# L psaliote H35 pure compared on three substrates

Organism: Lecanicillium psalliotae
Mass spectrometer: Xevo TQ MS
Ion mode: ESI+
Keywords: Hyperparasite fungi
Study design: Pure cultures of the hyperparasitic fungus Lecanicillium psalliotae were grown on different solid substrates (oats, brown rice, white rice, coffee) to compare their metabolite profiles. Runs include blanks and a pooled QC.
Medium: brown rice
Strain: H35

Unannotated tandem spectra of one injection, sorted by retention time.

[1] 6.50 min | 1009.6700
140.0701:10; 269.1873:6; 351.0850:7; 375.2941:10; 377.0616:10; 377.3213:18; 379.0840:8; 394.3247:13; 395.0734:16; 395.3293:23; 423.0700:23; 424.0757:6; 490.1486:7; 516.1266:14; 517.1371:6; 534.1375:9; 562.1349:100; 563.1324:39; 580.1438:23; 892.4503:6; 938.4431:28; 939.4469:20

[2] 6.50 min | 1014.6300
520.0858:85; 521.0891:21; 522.0861:3; 602.1280:24; 603.1304:7; 620.1371:100; 621.1420:30; 622.1444:4

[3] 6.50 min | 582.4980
123.1177:5; 208.0914:3; 282.2830:2; 283.1770:4; 300.2905:3; 311.2837:7; 311.3021:5; 312.2997:2; 339.0537:2; 368.3519:100; 369.3552:19; 370.3657:2; 394.3661:3; 457.2248:3; 564.5316:2

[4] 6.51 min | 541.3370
206.0208:16; 220.0319:14; 247.1285:19; 260.1533:17; 269.2450:14; 278.1624:40; 299.1662:14; 358.2293:16; 411.2240:20; 438.3288:22; 481.3625:32; 482.2860:23; 499.3415:100; 500.3363:45; 500.3524:43; 500.4242:16; 501.3526:24; 509.2638:15; 517.2556:33; 523.2936:21; 525.3940:21; 525.4633:14

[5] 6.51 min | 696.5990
147.1165:8; 159.1150:3; 197.0827:4; 245.2316:4; 258.2426:8; 259.2350:10; 259.2490:9; 262.2505:19; 263.2513:11; 276.2657:100; 277.2729:15; 300.2422:5; 324.2850:7; 325.2963:5; 336.2856:3; 354.2976:9; 376.1244:3; 516.4781:38; 517.4796:17; 518.4942:25; 519.4960:14; 534.4854:5

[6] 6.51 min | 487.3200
153.0398:4; 171.0847:2; 209.1225:2; 261.1512:3; 263.1848:2; 291.1678:9; 292.1729:3; 333.2258:2; 367.1868:2; 399.2807:2; 429.3090:6; 436.2766:2; 439.2827:2; 445.2642:2; 447.2523:2; 447.2841:2; 449.2957:5; 455.2895:4; 457.3028:13; 458.3086:6; 471.3175:2; 487.3241:100

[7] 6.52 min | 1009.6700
140.0701:10; 274.1090:9; 351.0912:8; 375.3051:10; 377.0602:10; 377.3200:13; 394.3186:14; 395.0726:10; 395.3333:14; 423.0668:25; 424.0729:8; 478.1144:9; 516.1309:12; 517.1324:11; 534.1375:15; 544.1179:11; 552.1460:12; 562.1364:100; 563.1353:25; 580.1429:11; 938.4456:20; 939.4486:14

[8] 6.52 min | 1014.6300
520.0841:84; 521.0901:20; 602.1264:23; 603.1337:4; 620.1377:100; 621.1400:28; 622.1456:5

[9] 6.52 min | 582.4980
140.0739:5; 154.0853:5; 208.0948:15; 235.9270:7; 241.1139:6; 279.1134:6; 300.2906:8; 311.2973:14; 319.1053:5; 333.2388:5; 368.3499:100; 369.3536:15; 370.3524:5; 394.3662:5; 398.1727:8; 398.1901:7; 515.6968:6; 523.3069:5; 523.3341:8; 541.3166:7; 541.3560:8; 566.1497:7

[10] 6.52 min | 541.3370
241.1878:20; 261.1550:33; 265.2467:36; 266.2875:20; 272.1809:25; 334.1086:15; 355.2143:37; 365.1010:17; 398.2317:16; 422.1450:19; 422.3173:28; 431.2136:21; 481.3662:50; 485.3402:15; 488.2896:17; 490.6755:17; 499.2901:44; 499.3479:100; 500.2987:30; 500.3413:80; 501.3494:22; 511.2999:15

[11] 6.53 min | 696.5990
135.1117:4; 147.1160:4; 258.2399:12; 259.2359:6; 260.2392:4; 261.2169:4; 262.2546:24; 263.2398:4; 263.2566:5; 276.2674:100; 277.2731:15; 293.2409:6; 294.2791:11; 311.2928:5; 337.2804:5; 338.2996:5; 504.4846:8; 516.4579:8; 516.4780:32; 517.4803:17; 518.4843:12; 534.4800:4

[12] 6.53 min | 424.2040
133.1029:33; 175.1120:21; 185.1320:27; 225.1548:22; 227.1453:27; 229.1693:51; 249.1636:37; 258.1739:35; 259.1758:21; 267.1731:38; 268.1770:22; 283.1687:41; 295.3094:20; 365.2842:52; 379.3016:20; 391.2968:54; 392.2960:25; 397.3033:29; 407.2916:100; 408.3018:31; 409.2896:34; 409.3151:29

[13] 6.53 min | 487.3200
119.0847:14; 135.0797:13; 145.1003:17; 202.0981:16; 233.1323:22; 270.2297:16; 276.1834:17; 291.1727:18; 322.2714:14; 354.2374:23; 423.2918:27; 427.3078:16; 443.2927:26; 447.2815:19; 454.2903:20; 455.2999:40; 456.3548:14; 457.3110:100; 458.3114:22; 469.3292:26; 470.3160:41; 472.3519:23

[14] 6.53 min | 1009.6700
135.0433:17; 140.0713:39; 151.1139:26; 226.1441:26; 245.1481:18; 268.1847:12; 349.0633:17; 379.0689:16; 394.3171:26; 395.0674:16; 411.1057:16; 423.0710:16; 451.1096:42; 454.1188:12; 492.3162:14; 535.1381:16; 544.1390:22; 562.1425:100; 580.1517:22; 813.3363:20; 938.4711:43; 939.4556:20

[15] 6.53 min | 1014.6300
152.1152:11; 355.2655:10; 464.0954:13; 484.3969:11; 500.3924:11; 520.0877:100; 521.0876:36; 559.2773:10; 575.2911:9; 577.1275:13; 588.1226:10; 598.1808:18; 617.3231:18; 620.1381:92; 621.1441:40; 621.1698:23; 622.3537:17; 638.2107:13; 645.3585:12; 927.6334:15; 983.4767:12; 999.4874:9

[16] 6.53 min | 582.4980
208.1004:23; 237.1400:14; 278.1754:15; 282.2725:18; 311.3016:35; 317.1054:17; 336.2919:14; 350.1397:16; 368.3545:100; 391.2876:15; 398.1761:22; 399.1816:19; 413.0775:22; 455.2883:19; 491.3571:13; 510.3049:29; 512.2079:13; 522.2875:13; 543.3331:13; 563.2839:13; 563.3952:19; 582.4938:40

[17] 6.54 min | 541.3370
184.1057:28; 236.1415:29; 260.1542:100; 266.2877:46; 284.2852:33; 305.1860:37; 317.1531:33; 321.1873:82; 355.2797:28; 357.2161:38; 358.2187:26; 399.2718:41; 413.3184:39; 422.3176:36; 422.3344:41; 439.2823:29; 449.3311:32; 481.3634:33; 499.3137:54; 502.3291:51; 504.2669:29; 510.3264:40

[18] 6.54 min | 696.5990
258.2381:18; 259.2431:26; 259.2558:5; 260.2437:5; 262.2461:8; 262.2578:27; 263.2574:7; 276.2704:100; 277.2518:13; 277.2755:20; 283.1784:6; 294.2808:8; 338.3000:6; 355.3058:6; 363.2991:5; 388.6536:5; 504.4621:11; 516.4772:53; 517.4793:26; 518.4871:21; 519.5071:9; 534.4860:9

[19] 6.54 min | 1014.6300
163.1470:13; 169.1172:14; 224.0568:29; 288.1189:13; 412.2207:30; 515.3907:13; 520.0714:100; 521.0933:23; 522.0613:38; 562.1435:15; 571.2696:15; 577.1212:24; 620.1414:81; 621.1306:15; 638.1820:49; 639.2025:13; 644.4811:20; 669.2614:17; 739.1561:17; 743.4088:13; 837.4158:16; 982.4512:13

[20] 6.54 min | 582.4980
69.0727:41; 194.0441:31; 208.0959:69; 234.0775:30; 261.2288:27; 282.2761:31; 300.2866:35; 311.3022:34; 316.2380:44; 319.3008:28; 368.3492:89; 377.3193:32; 409.1772:30; 453.3056:43; 460.2401:34; 521.2743:29; 523.3074:35; 535.4483:47; 541.3463:52; 542.3501:100; 566.5214:39; 582.5012:50

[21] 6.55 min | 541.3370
177.1158:51; 190.0356:49; 195.0624:39; 227.1665:38; 260.1651:100; 266.2883:36; 278.1629:51; 284.2945:29; 353.2140:36; 371.2110:36; 373.2260:45; 415.2332:29; 421.2846:57; 422.3226:44; 431.2353:63; 438.3291:39; 480.2769:40; 481.1981:35; 484.3300:28; 523.2896:62; 525.3023:98; 525.3610:52

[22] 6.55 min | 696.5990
121.0977:7; 153.1621:13; 202.2161:7; 205.1884:6; 258.2421:5; 259.2445:7; 262.2477:25; 272.2612:14; 276.2686:100; 277.2704:10; 368.3126:10; 411.2980:5; 433.2375:6; 516.4705:48; 516.4930:13; 517.4562:6; 518.4833:20; 519.5010:6; 534.4951:15; 621.3275:6; 638.5007:6; 668.3196:6

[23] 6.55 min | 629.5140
73.8889:2; 107.0756:2; 132.1575:3; 246.2035:2; 247.1560:3; 258.1104:3; 265.1479:3; 276.1178:4; 328.1936:3; 351.2491:100; 352.2542:13; 353.2651:4; 411.2270:3; 512.2565:3; 597.3879:6; 600.2664:4; 614.3572:2; 614.3896:2; 615.3663:4; 617.8027:4

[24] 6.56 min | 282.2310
242.2476:100; 243.2519:17

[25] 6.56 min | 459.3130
153.1414:4; 218.1548:3; 221.1615:3; 232.1357:3; 235.1810:37; 236.1841:6; 263.1746:33; 264.1823:8; 332.2122:5; 332.2328:3; 332.2580:3; 399.2991:10; 400.3055:3; 408.2945:8; 426.3090:17; 427.2885:3; 427.3103:4; 431.3251:100; 432.3320:23; 433.3397:6; 440.3285:4; 441.3349:3

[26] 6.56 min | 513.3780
89.0612:6; 174.1142:19; 202.1123:8; 220.0686:5; 245.1983:32; 273.1963:68; 274.1969:8; 331.2035:6; 385.2357:5; 399.2996:10; 411.3357:20; 411.3552:6; 439.3328:100; 440.3322:24; 440.3575:5; 445.1812:5; 452.2780:5; 469.3826:7; 471.2900:6; 484.3011:8; 486.3822:5; 497.3402:7

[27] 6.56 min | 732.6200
86.0967:5; 89.0584:3; 89.0647:3; 124.9967:2; 180.0530:9; 180.0694:2; 184.0737:100; 185.0769:11; 186.0760:3; 208.0898:3; 271.1580:3; 279.2257:3; 310.1399:2; 322.0749:2; 337.2838:2; 395.2700:3; 424.2147:2; 472.3844:2; 494.3233:3; 523.3306:2; 540.3181:2; 688.4500:3

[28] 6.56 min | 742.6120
184.0706:3; 265.2624:3; 339.2792:2; 600.5066:5; 601.5180:100; 602.5223:35; 603.5316:21; 603.5700:3; 604.5283:11

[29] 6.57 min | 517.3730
184.0736:2; 215.1868:2; 233.1112:4; 246.1826:5; 262.2587:2; 271.2338:2; 331.2058:2; 331.2429:1; 369.1968:1; 375.3105:3; 409.2558:1; 419.2549:2; 461.2628:3; 461.3419:1; 468.2819:2; 477.2668:2; 478.3154:4; 479.2707:5; 479.3104:4; 484.3144:2; 486.3167:1; 517.3698:100

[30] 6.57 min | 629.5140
83.0484:2; 169.1291:2; 207.1052:2; 301.2200:2; 351.2520:100; 352.2509:11; 364.0611:4; 495.2870:2; 507.3210:2; 530.2800:2; 577.3718:2; 611.3755:3; 614.3948:3; 614.4781:2; 615.4067:3

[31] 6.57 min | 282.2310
242.2477:100; 243.2513:18; 246.2250:3; 264.2412:2

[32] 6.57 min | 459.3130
111.0462:11; 135.0800:6; 153.1004:6; 164.0769:7; 218.1559:9; 220.1640:8; 235.1767:32; 235.1915:6; 249.1523:6; 263.1736:32; 332.2231:16; 399.2899:5; 422.3210:6; 429.3290:5; 431.3237:100; 431.3535:6; 432.3338:11; 440.3282:17; 441.3094:11; 442.3185:7; 443.3232:5; 444.2965:5

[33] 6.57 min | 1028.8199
67.0574:7; 76.0414:12; 81.0667:11; 109.1000:14; 123.1179:32; 127.1142:37; 133.1033:22; 142.0469:11; 151.1116:29; 169.1222:12; 180.1380:24; 226.1441:100; 244.1548:36; 244.2903:9; 520.0870:36; 522.0976:30; 616.1440:11; 634.1502:26; 635.1644:7; 636.1050:11; 636.1770:26; 652.5875:10

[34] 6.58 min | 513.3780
174.1139:8; 215.1059:13; 245.1991:19; 272.1859:9; 273.1926:100; 274.2005:8; 276.2692:15; 281.2076:9; 285.2170:10; 368.2383:9; 385.2316:13; 411.3376:26; 417.0710:11; 439.3327:73; 440.3212:17; 440.3406:28; 469.3742:21; 482.3043:7; 485.3865:8; 496.3333:9; 497.1998:7; 513.3849:47

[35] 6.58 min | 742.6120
184.0726:6; 263.2389:4; 265.0352:2; 265.2634:3; 308.2930:2; 457.3212:2; 600.5084:2; 601.5185:100; 602.5190:41; 602.5433:12; 603.5287:35; 604.5483:8; 606.1714:3; 686.4150:3; 723.6684:4

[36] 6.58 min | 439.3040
81.0712:38; 143.0794:44; 149.1008:43; 159.1135:38; 163.1460:61; 165.0906:100; 205.1212:41; 231.1436:79; 257.1522:36; 281.1684:47; 325.1888:51; 328.2690:45; 392.2821:38; 395.2888:71; 405.2819:37; 407.2818:69; 421.2761:53; 421.3481:42; 423.2784:52; 423.3058:41; 424.2853:59; 425.3094:48

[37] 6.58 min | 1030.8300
109.0987:20; 123.1141:19; 151.1114:37; 180.1322:56; 226.1448:100; 244.1510:42; 395.2602:16; 447.2815:38; 522.0773:16; 522.1020:91; 523.0960:55; 523.1412:31; 616.1340:25; 618.1629:49; 620.1550:18; 635.1411:18; 636.1462:16; 636.1674:32; 636.1868:30; 637.1818:20; 638.1309:25; 638.1743:30

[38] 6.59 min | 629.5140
119.0818:4; 264.2701:2; 351.2507:100; 352.2542:20; 353.2565:5; 567.2571:2; 591.2937:2

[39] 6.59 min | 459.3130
131.0912:26; 173.1365:24; 175.1095:79; 191.1836:26; 232.1361:26; 235.1128:24; 253.1568:58; 273.2009:28; 284.2045:91; 321.1707:40; 331.2292:35; 336.2018:60; 363.2687:23; 393.2808:31; 403.2088:27; 413.2982:31; 422.2721:52; 430.2998:30; 431.3236:100; 440.3142:98; 441.3164:33; 443.3065:38

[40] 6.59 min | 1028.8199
169.1214:7; 226.1392:11; 244.1521:17; 447.2828:22; 520.0872:100; 521.0656:17; 521.0978:23; 522.0946:14; 523.1331:7; 574.3326:10; 592.1534:9; 616.1395:37; 617.1469:8; 618.1608:10; 618.1847:8; 634.1460:59; 634.1757:40; 635.1542:18; 635.1735:16; 636.1503:36; 636.1883:26; 637.1725:10

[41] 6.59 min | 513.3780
147.0732:59; 151.0802:62; 201.0186:83; 273.1878:75; 285.2675:38; 329.1753:55; 339.2240:100; 342.2060:35; 343.2513:36; 359.2295:50; 385.2399:43; 407.2581:84; 415.3168:57; 434.3586:38; 439.3151:46; 439.3455:68; 443.2237:35; 450.3038:48; 470.3171:71; 472.2929:52; 475.2351:54; 484.3724:42

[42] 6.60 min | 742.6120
184.0712:10; 292.0743:3; 308.2865:2; 319.2644:3; 377.3235:2; 399.3149:2; 510.3370:2; 600.5026:4; 601.5197:100; 601.7183:2; 602.5199:29; 603.5303:22; 604.5372:11; 742.6050:3

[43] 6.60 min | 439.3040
119.0885:31; 123.1193:20; 137.0948:30; 159.1071:42; 165.0925:64; 199.1522:21; 205.1182:21; 233.1482:32; 245.1529:25; 254.1647:27; 278.2040:22; 299.1615:21; 339.2696:24; 340.3165:27; 380.2973:23; 389.2816:24; 397.3047:35; 415.3167:100; 421.3127:33; 423.2893:56; 423.3344:26; 425.2998:52

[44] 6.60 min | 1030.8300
133.1031:5; 226.1454:4; 346.1143:4; 380.1800:4; 447.2984:7; 520.0863:75; 521.0830:67; 522.0844:20; 522.1105:12; 523.0940:4; 591.1702:5; 606.1555:6; 606.3241:9; 616.1403:32; 617.1429:35; 617.1707:6; 618.1369:19; 634.1521:96; 635.1558:100; 636.1569:45; 638.1746:6; 639.1943:7

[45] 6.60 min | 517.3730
184.0687:5; 218.1230:5; 269.2172:3; 418.1802:3; 420.3585:5; 423.2354:3; 475.2928:2; 477.2466:11; 477.2711:30; 477.3040:58; 477.3375:4; 478.2652:18; 478.3107:20; 479.2699:50; 479.3124:26; 480.2607:8; 480.2863:7; 481.3113:2; 485.3382:6; 486.3232:2; 489.2762:6; 517.3671:100

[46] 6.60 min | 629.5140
97.1049:5; 298.1414:3; 351.2502:100; 352.2553:23; 353.2626:4; 462.3565:2; 471.3683:4; 587.3127:2; 615.4208:2

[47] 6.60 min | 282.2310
81.0736:2; 95.0880:2; 133.1056:2; 166.1573:3; 176.1532:7; 212.1380:3; 229.1952:2; 239.1849:3; 240.0718:2; 242.2480:100; 243.2507:19; 244.2542:6; 246.2277:10; 249.1568:2; 264.2325:3; 264.2519:2; 265.2431:5

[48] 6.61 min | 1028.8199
520.0850:91; 521.0881:21; 522.0912:4; 616.1403:32; 617.1483:8; 618.1364:2; 634.1528:100; 635.1559:34; 636.1595:7

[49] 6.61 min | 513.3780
113.0671:17; 208.0804:13; 246.1192:12; 246.1920:100; 259.1098:11; 273.1772:74; 273.2016:19; 350.1924:13; 389.1711:13; 411.3421:23; 420.2122:12; 439.3332:26; 440.3399:20; 468.2906:31; 471.3008:23; 472.3133:19; 475.2484:15; 475.3118:12; 482.3249:20; 495.3384:15; 495.3636:14; 496.3068:17

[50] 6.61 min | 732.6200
86.0968:6; 124.9980:13; 125.0698:5; 153.0878:2; 184.0738:100; 185.0775:5; 282.0959:2; 399.1511:6; 423.2091:2; 451.3212:2; 533.3801:3; 608.2943:3; 629.3984:2; 671.3940:3; 701.3942:4

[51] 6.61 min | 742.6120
124.1154:2; 161.1302:4; 184.0654:5; 189.1727:3; 265.2549:4; 306.2803:2; 307.2793:3; 337.2698:9; 339.2857:3; 533.3115:4; 601.5169:100; 602.5233:54; 603.5331:48; 604.5305:6; 605.5490:5

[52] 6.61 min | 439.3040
151.1176:39; 163.1483:47; 175.1093:45; 187.1431:36; 197.1000:40; 223.1438:70; 224.1118:50; 233.1363:54; 270.2292:35; 308.2254:85; 328.1086:36; 336.1693:87; 339.2396:38; 343.2188:35; 347.2755:47; 351.2782:48; 399.2430:46; 406.2833:47; 413.3206:37; 423.2818:100; 424.2933:65; 425.3098:46

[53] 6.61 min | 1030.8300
253.1918:3; 503.0599:4; 520.0864:100; 521.0430:3; 521.0900:88; 521.2377:4; 522.0797:5; 522.0997:9; 604.1815:4; 616.1411:21; 617.1460:31; 618.1332:8; 618.1602:5; 634.1526:70; 635.1572:94; 636.1442:10; 636.1687:19; 637.1559:5; 638.1779:5; 638.2203:3; 915.4104:2; 916.4404:5

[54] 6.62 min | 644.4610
136.0619:83; 137.0629:7; 183.1162:4; 209.1284:3; 251.1806:13; 252.1840:5; 253.1969:8; 254.1985:2; 268.1036:96; 269.1064:13; 283.2390:2; 293.2268:12; 294.2247:3; 297.2626:3; 377.3188:100; 378.3228:29; 379.3339:3

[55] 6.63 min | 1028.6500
520.0853:95; 521.0875:24; 522.0907:3; 591.1412:3; 616.1422:33; 617.1438:10; 634.1525:100; 635.1541:33; 636.1636:6

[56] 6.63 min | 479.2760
271.1299:1; 291.1737:1; 294.1936:1; 309.2065:1; 325.2123:3; 335.1981:1; 353.2106:4; 367.2774:1; 371.2192:24; 372.2224:4; 373.1812:1; 395.2055:1; 401.2883:1; 418.3122:2; 419.2768:2; 422.2802:1; 438.2448:1; 439.2875:1; 439.3257:1; 443.0805:1; 465.3009:4; 479.2773:100

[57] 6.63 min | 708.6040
79.0567:4; 252.2332:30; 259.2423:15; 276.2681:100; 277.2728:22; 294.2844:8; 295.2919:5; 304.2711:4; 330.2767:4; 348.2921:18; 366.3061:5; 482.4674:21; 483.4780:11; 498.4648:15; 510.4671:58; 511.4729:26; 512.4860:5; 528.4753:33; 529.4676:7; 529.4876:11; 530.4902:19; 690.5313:4

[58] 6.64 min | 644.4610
136.0620:61; 137.0625:5; 183.1162:5; 251.1795:12; 252.1854:6; 253.1925:8; 254.1991:4; 268.1036:77; 269.1060:10; 283.2436:3; 293.2270:15; 297.2540:3; 377.3192:100; 378.3235:25; 379.3271:4

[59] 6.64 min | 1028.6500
520.0834:70; 521.0900:16; 616.1430:32; 617.1300:6; 617.1584:9; 634.1518:100; 635.1540:35; 636.1342:2; 636.1639:6; 903.4906:3

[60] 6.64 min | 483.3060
83.0889:5; 241.0902:3; 281.1454:3; 299.1573:3; 303.2079:4; 315.1530:4; 329.1768:7; 341.1757:3; 367.2440:3; 382.2019:3; 395.3072:4; 413.3162:7; 423.2856:4; 438.3172:3; 441.3100:4; 445.2812:4; 445.3367:4; 450.1325:4; 455.3275:7; 465.2997:100; 466.3000:16; 467.3027:8

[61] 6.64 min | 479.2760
81.0704:6; 147.1136:6; 287.1764:19; 294.2797:9; 301.1631:5; 315.1697:6; 316.1768:9; 353.2034:7; 360.0110:9; 366.2169:5; 371.2202:22; 372.2255:6; 418.3003:10; 419.3105:7; 437.3176:28; 438.2428:5; 439.2873:4; 445.3538:7; 453.2982:6; 453.3212:10; 465.2945:73; 479.2694:100

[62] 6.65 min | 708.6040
147.1190:4; 252.2321:33; 253.2358:7; 259.2455:14; 276.2680:100; 277.2717:21; 294.2810:11; 336.2785:5; 348.2861:16; 482.4706:17; 483.4766:8; 498.4675:13; 499.4767:6; 510.4669:56; 511.4741:29; 512.4772:5; 513.4764:4; 528.4785:44; 529.4819:16; 530.4873:20; 531.4987:6; 546.4919:8

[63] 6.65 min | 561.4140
184.0757:28; 210.0791:14; 257.1930:22; 274.2632:14; 297.0374:14; 310.1354:24; 383.3192:15; 387.2800:14; 420.2690:29; 445.1936:14; 446.1584:19; 519.2496:12; 521.2598:11; 521.2825:26; 523.2549:12; 523.2925:100; 524.3184:15; 529.2035:19; 544.3559:21; 545.3381:18; 546.3163:13; 546.4551:27
